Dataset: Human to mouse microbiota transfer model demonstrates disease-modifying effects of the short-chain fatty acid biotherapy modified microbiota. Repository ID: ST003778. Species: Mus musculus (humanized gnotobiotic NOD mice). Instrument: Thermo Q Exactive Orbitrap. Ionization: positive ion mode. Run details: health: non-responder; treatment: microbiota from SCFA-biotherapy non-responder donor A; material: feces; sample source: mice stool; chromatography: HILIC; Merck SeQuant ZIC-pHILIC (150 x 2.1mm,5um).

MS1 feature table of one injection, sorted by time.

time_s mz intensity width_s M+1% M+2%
920 176.0874 2.7e6 16 - -
920 344.2546 1.4e6 17 - -
920 86.0601 3.5e6 5 - -
920 119.0836 2.5e6 16 - -
920 118.1207 1.7e6 11 - -
920 405.1715 1.5e6 20 - -
921 232.0456 2.4e6 14 - -
922 177.1001 3.6e6 15 - -
922 130.0977 3.5e6 16 - -
922 331.1495 2.7e6 27 - -
922 330.1751 1.4e6 16 - -
922 301.1874 9.9e5 23 - -
923 301.1388 2.7e6 12 - -
923 247.1656 1.5e6 26 - -
923 139.0685 1.4e6 14 - -
923 432.1724 1.3e6 18 - -
923 427.1836 1.3e6 23 - -
923 233.1250 1.3e6 18 - -
923 430.1932 1.3e6 29 - -
923 285.1574 1.1e6 19 - -
924 374.1444 1.5e6 21 - -
925 247.1441 1.9e6 18 - -
925 333.1774 1.7e6 23 - -
925 266.0868 1.7e6 17 - -
925 176.0824 1.6e6 10 - -
925 572.3123 1.3e6 24 87 -
925 295.1143 1.1e6 19 - -
926 373.1593 3.4e6 17 - -
926 127.0392 1.2e6 72 - -
926 295.1654 1.1e6 17 - -
927 86.0601 3.9e6 10 - -
927 176.1161 2.3e6 10 - -
927 122.0813 1.3e6 19 - -
927 305.1828 1.1e6 38 - -
928 248.1133 4.5e6 32 - -
928 148.0971 3.9e6 16 - -
928 126.0221 2.3e6 16 - -
928 330.1395 2.3e6 43 - -
928 460.2038 2.2e6 13 - -
928 275.1726 1.8e6 15 - -
928 279.1344 1.6e6 13 - -
928 118.0706 1.4e6 7 - -
928 346.1693 1.3e6 16 - -
928 309.1660 1.2e6 16 - -
928 471.2462 1.1e6 11 - -
928 325.1756 1.1e6 8 - -
928 339.1550 1.1e6 10 - -
929 268.1285 2.6e6 32 - -
929 447.2090 2.4e6 47 - -
929 145.0499 1.6e6 19 - -
930 262.1038 4.3e6 16 - -
930 310.1765 2.5e6 26 24 -
930 253.1114 1.9e6 22 - -
930 345.1653 4.6e6 18 - -
930 352.1604 3.3e6 27 - -
930 254.1503 1.3e6 12 - -
930 111.0442 9.8e5 22 - -
931 163.0604 5.0e6 14 - -
931 318.1299 2.7e6 25 - -
931 329.1933 2.4e6 19 22 -
931 199.1011 1.6e6 30 - -
931 234.0977 1.5e6 27 - -
931 263.1242 1.5e6 16 - -
931 383.1165 1.4e6 9 - -
931 342.1654 1.0e6 9 - -
932 248.1607 4.7e6 15 - -
932 327.1548 2.6e6 25 - -
932 314.6564 2.1e6 16 - -
932 212.6232 1.7e6 14 - -
932 383.1804 1.2e6 18 - -
932 302.1356 1.1e6 18 - -
932 245.1500 1.0e6 13 - -
933 321.1295 3.5e6 13 - -
933 128.0708 2.9e6 30 - -
933 469.2033 2.4e6 16 - -
933 245.1863 1.8e6 21 - -
933 254.0694 1.3e6 21 - -
933 175.1083 1.1e6 13 - -
934 277.1399 3.2e6 17 - -
934 332.1938 2.3e6 16 - -
934 272.1601 2.1e6 16 - -
934 368.1938 1.8e6 14 - -
934 318.1667 1.5e6 10 - -
934 362.1440 1.4e6 16 - -
934 273.1200 1.1e6 14 - -
935 272.1362 2.1e6 22 - -
935 310.1137 1.6e6 19 - -
935 330.1187 1.5e6 18 - -
935 129.0549 1.4e6 17 - -
935 380.1825 1.4e6 9 - -
935 221.0250 1.3e6 14 - -
936 191.0668 4.3e6 16 - -
936 319.1486 3.1e6 19 - -
936 452.2141 1.4e6 16 - -
936 162.0877 1.3e6 15 - -
936 220.0820 1.2e6 22 - -
936 224.0670 1.1e6 17 - -
936 205.1188 1.0e6 19 - -
937 285.1445 3.2e6 15 - -
937 238.0926 2.4e6 25 - -
938 436.1845 1.6e6 30 - -
938 184.0280 1.5e6 13 - -
938 406.2189 1.3e6 23 30 -
939 382.1727 2.5e6 24 - -
939 292.1391 1.2e6 34 - -
940 418.2301 1.4e6 19 - -
940 400.2080 1.3e6 36 - -
940 421.1934 1.1e6 24 - -
940 258.1194 1.0e6 25 - -
941 231.0981 3.6e6 15 - -
941 340.1876 2.7e6 16 - -
941 375.1173 1.8e6 17 24 -
941 343.1866 1.7e6 16 - -
941 316.1869 1.7e6 15 - -
941 288.1204 1.3e6 24 - -
941 150.0764 3.8e6 15 - -
941 397.2334 1.4e6 14 - -
941 401.1920 1.4e6 23 28 -
941 405.1981 1.0e6 15 - -
942 195.0294 3.8e6 16 14 -
942 296.0982 3.0e6 22 - -
942 246.1088 1.9e6 16 - -
942 375.1989 1.4e6 11 - -
944 408.1658 4.2e6 20 27 17
944 134.0814 3.9e6 16 - -
944 264.6193 1.4e6 16 47 -
945 365.1058 5.0e6 50 17 -
945 232.0820 1.5e6 20 - -
945 406.1460 1.3e6 22 - -
946 290.0875 3.9e6 16 - -
946 398.1328 3.7e6 17 - -
946 342.1666 2.8e6 19 - -
946 284.1725 2.2e6 12 - -
946 429.0948 2.0e6 19 - -
946 206.1030 1.5e6 17 - -
946 241.1188 1.4e6 21 - -
946 309.1814 1.2e6 16 - -
947 360.1753 3.1e6 16 - -
947 269.1863 3.1e6 38 - -
947 389.1179 1.6e6 16 - -
947 273.0608 1.3e6 16 - -
947 254.1239 1.2e6 27 - -
947 279.0482 1.2e6 20 - -
948 289.1625 1.4e6 12 - -
948 458.2270 1.1e6 18 - -
949 222.6143 1.7e6 15 - -
950 317.1619 1.1e6 27 - -
950 230.0774 1.1e6 27 - -
951 399.1445 3.4e6 23 21 -
951 367.1138 2.0e6 18 28 -
951 347.1928 1.8e6 13 31 -
952 354.1664 1.5e6 13 - -
952 326.1448 1.2e6 47 - -
952 298.1038 4.8e6 26 - -
952 198.0855 3.1e6 15 - -
952 444.2213 1.8e6 14 28 -
952 235.0928 1.2e6 21 - -
952 268.1035 1.1e6 19 - -
953 127.0687 3.1e6 15 - -
953 113.0711 1.8e6 16 - -
953 233.1249 1.7e6 16 - -
953 193.1634 1.6e6 16 - -
953 296.1612 1.4e6 13 - -
953 291.1189 1.1e6 19 - -
954 264.1710 1.6e6 31 - -
955 339.1544 2.2e6 16 31 -
956 370.1726 5.0e6 17 - -
957 289.0953 1.3e6 45 - -
957 287.1237 1.1e6 13 - -
958 209.1402 1.2e6 17 - -
959 434.2148 1.9e6 16 - -
959 452.1763 1.6e6 23 - -
959 110.0571 1.1e6 15 - -
959 278.1867 1.1e6 19 - -
960 275.1723 3.5e6 16 - -
960 303.1790 3.1e6 13 - -
960 132.1022 1.2e6 18 - -
960 493.2000 9.9e5 12 - -
961 472.2084 4.2e6 36 28 12
961 486.1826 1.6e6 31 - -
961 118.0613 1.3e6 15 - -
962 200.6013 2.6e6 14 - -
962 418.2039 2.4e6 15 37 -
962 132.0658 1.7e6 28 - -
962 221.0773 1.4e6 23 - -
962 351.0691 1.1e6 40 - -
963 209.6065 2.1e6 16 20 -
963 368.1815 1.2e6 23 - -
963 393.1868 1.1e6 18 - -
963 351.1761 3.1e6 45 23 -
963 366.1301 2.2e6 17 - -
963 325.1137 1.8e6 50 - -
963 343.1725 1.4e6 11 - -
963 362.1561 9.9e5 36 - -
964 233.1501 4.3e6 15 - -
964 492.1933 4.2e6 39 - -
964 513.1226 1.8e6 24 - -
964 295.1046 1.4e6 16 - -
964 325.1762 1.2e6 15 - -
964 335.1580 1.1e6 16 - -
964 373.1601 1.0e6 18 - -
965 247.1600 2.7e6 16 - -
965 307.0963 1.8e6 14 - -
965 260.1361 1.6e6 14 - -
965 285.1443 1.4e6 15 - -
965 343.1245 1.4e6 46 - -
965 515.2724 1.1e6 36 - -
966 319.1614 3.1e6 17 - -
966 286.1765 2.1e6 15 18 -
966 266.1869 1.9e6 22 - -
966 390.1991 1.6e6 22 - -
966 310.1766 1.4e6 20 - -
966 142.0741 1.2e6 13 - -
966 291.1683 1.1e6 14 - -
967 271.1288 2.8e6 15 - -
967 314.1842 1.3e6 11 - -
967 248.0882 1.0e6 22 - -
967 375.2243 1.0e6 13 - -
968 417.1861 3.2e6 21 - -
969 291.1541 2.1e6 18 - -
969 261.1447 1.9e6 13 - -
969 399.1761 1.2e6 26 - -
969 256.1062 1.2e6 17 - -
970 383.0790 2.4e6 42 - -
971 364.1881 1.4e6 25 - -
971 192.1389 1.3e6 45 - -
971 266.1369 9.8e5 23 - -
972 382.0833 3.4e6 41 - -
972 407.2293 1.7e6 16 31 -
973 338.1836 3.0e6 14 20 -
974 428.1768 1.4e6 17 - -
974 318.1789 1.1e6 11 - -
974 361.1547 4.6e6 35 - -
974 98.0602 2.1e6 16 - -
974 220.1190 1.2e6 16 - -
975 204.0985 4.7e6 23 9 -
975 304.1874 3.9e6 16 - -
975 197.0985 3.0e6 19 25 -
976 272.1355 1.3e6 16 - -
977 94.9297 3.6e6 15 - -
978 289.1640 4.3e6 16 - -
979 261.1564 2.5e6 17 - -
979 232.1662 2.4e6 19 - -
979 271.1412 2.3e6 20 33 -
979 402.2027 1.4e6 26 37 -
980 205.9857 3.5e6 22 - -
980 456.2135 1.7e6 37 - -
980 172.0721 1.2e6 16 - -
982 264.0720 1.7e6 16 - -
982 290.1468 1.5e6 28 - -
982 358.2092 1.0e6 20 - -
984 343.1624 1.0e6 15 - -
984 347.1668 9.9e5 9 - -
985 309.1295 1.0e6 23 - -
985 234.1454 2.5e6 15 - -
985 267.1350 1.9e6 13 - -
985 289.1504 1.6e6 16 - -
986 300.0954 1.6e6 13 - -
986 261.0490 1.4e6 16 - -
987 246.1278 1.8e6 46 - -
987 359.1806 1.0e6 15 - -
987 285.1570 1.0e6 18 - -
988 361.1852 2.3e6 10 - -
989 148.0972 3.4e6 55 - -
989 531.2683 3.4e6 29 29 -
989 329.0983 2.5e6 17 19 -
989 717.4682 1.5e6 60 - -
990 377.1548 1.8e6 14 - -
990 317.1468 1.6e6 31 17 -
990 262.0500 1.3e6 17 - -
990 278.0876 1.3e6 24 - -
991 258.1452 1.2e6 17 - -
992 276.1553 3.6e6 16 - -
993 204.1348 2.8e6 16 10 -
993 335.1010 2.7e6 17 10 -
993 404.2153 2.1e6 30 - -
994 274.1278 2.3e6 16 - -
994 296.1974 2.2e6 31 26 -
994 321.1785 2.0e6 19 - -
994 96.9279 1.3e6 42 - -
996 253.1191 1.6e6 15 - -
996 301.1166 1.1e6 18 - -
996 160.9018 4.3e6 64 - -
999 491.3002 2.5e6 73 - -
999 413.2289 1.5e6 18 - -
999 327.1550 1.2e6 28 - -
1003 393.2142 1.8e6 17 - -
1003 372.1141 1.4e6 28 - -
1004 308.1714 1.4e6 25 - -
1006 178.8740 2.2e6 42 - -
1007 403.2557 1.3e6 16 - -
1007 524.2082 1.2e6 26 33 -
1008 285.1814 1.0e6 55 - -
1009 132.1022 4.2e6 26 - -
1009 257.0904 4.1e6 14 - -
1010 523.2072 4.3e6 35 - -
1010 350.1459 2.4e6 41 - -
1010 527.1597 1.6e6 38 - -
1010 347.2295 1.5e6 15 - -
1010 194.8776 1.2e6 45 - -
1011 270.0968 1.0e6 21 - -
1015 160.1337 1.2e6 24 - -
1016 364.1010 1.6e6 46 - -
1017 486.3210 1.2e6 28 - -
1017 285.0965 1.0e6 15 - -
1018 308.1285 2.3e6 14 - -
1018 346.0841 1.2e6 15 - -
1018 388.2086 9.8e5 17 - -
1019 326.0495 4.0e6 108 - -
1019 485.8196 2.1e6 28 - -
1019 287.1010 1.6e6 27 - -
1020 279.1557 2.3e6 27 - -
1021 227.1145 1.9e6 16 - -
1021 420.1976 1.3e6 16 - -
1022 309.0869 1.4e6 16 - -
1022 362.1701 1.1e6 28 - -
1023 675.1747 2.0e6 35 31 -
1023 216.1712 1.2e6 24 - -
1023 233.1502 9.8e5 16 - -
1024 395.0739 1.4e6 15 - -
1025 654.2460 3.7e6 48 31 -
1025 272.6587 2.7e6 47 47 -
1025 399.2254 2.1e6 17 27 -
1025 218.1253 2.1e6 15 - -
1025 544.3103 1.8e6 50 - -
1025 345.1644 1.4e6 14 - -
1025 449.2402 1.2e6 27 - -
1027 338.1754 2.2e6 16 30 -
1027 837.2268 1.6e6 26 - -
1027 341.1442 1.5e6 15 - -
1027 516.2045 1.4e6 16 38 -
1028 452.2248 4.9e6 19 - -
1029 705.1854 3.8e6 35 27 19
1029 369.1785 1.5e6 27 - -
1029 491.2446 1.1e6 20 - -
1029 349.1360 3.1e6 16 - -
1030 293.1713 4.3e6 15 12 -
1030 490.1807 1.2e6 17 - -
1032 391.1828 1.9e6 17 - -
1032 817.3015 1.4e6 31 32 -
1033 255.1707 3.4e6 71 - -
1034 324.2150 1.0e6 26 - -
1035 334.1288 1.1e6 40 - -
1036 816.2989 4.0e6 31 - -
1037 222.1089 3.4e6 16 - -
1038 867.2382 1.3e6 30 42 -
1039 846.3088 4.6e6 30 37 -
1039 453.2064 1.9e6 41 - -
1040 365.1674 2.5e6 24 - -
1040 352.1144 1.8e6 16 - -
1040 176.1286 1.2e6 21 - -
1040 387.1619 1.2e6 21 - -
1041 344.1563 2.1e6 16 - -
1041 425.2146 1.3e6 19 - -
1042 978.3521 2.8e6 31 42 19
1042 463.2041 2.4e6 104 29 -
1042 326.1443 1.1e6 27 - -
1043 277.1516 3.0e6 16 - -
1043 353.1141 1.0e6 17 - -
1045 358.1690 1.0e6 19 - -
1047 400.2075 2.2e6 18 26 -
1048 357.1657 5.0e6 22 - -
1048 1008.3629 3.0e6 26 38 -
1048 347.1222 2.9e6 21 - -
1048 367.1445 2.2e6 47 - -
1049 331.1479 1.1e6 20 - -
1050 383.1238 2.8e6 18 18 -
1050 277.1763 2.5e6 35 - -
1051 224.1134 3.1e6 70 - -
1051 422.1702 1.7e6 27 - -
1051 313.1394 1.2e6 44 - -
1051 350.1820 1.0e6 22 - -
1051 330.0939 9.9e5 18 - -
1052 198.1131 1.3e6 56 - -
1052 200.0560 1.0e6 23 - -
1053 299.1723 2.5e6 27 17 10
1053 160.0972 3.4e6 42 - -
1053 162.0765 2.3e6 59 - -
1053 178.1079 1.6e6 37 - -
1054 346.1767 3.3e6 27 21 -
1054 327.1547 1.3e6 58 - -
1054 1140.4064 1.2e6 29 - -
1056 660.2459 2.0e6 30 - -
1059 660.7476 1.4e6 11 46 -
1060 405.2189 1.2e6 22 - -
1060 438.2085 1.1e6 20 - -
1061 291.1555 4.9e6 38 - -
1061 243.0747 2.2e6 13 - -
1061 160.0761 1.5e6 86 - -
1061 1170.4176 1.0e6 20 52 -
1062 390.2002 2.0e6 52 - -
1064 741.2724 1.5e6 28 38 -
1066 227.1008 1.5e6 14 - -
1068 391.1831 2.2e6 25 - -
1070 359.2176 1.8e6 48 - -
1070 675.2503 1.4e6 23 - -
1070 822.2983 1.1e6 31 56 -
1070 388.1841 1.1e6 22 - -
1071 456.2206 3.4e6 22 24 8
1071 262.1403 2.2e6 14 - -
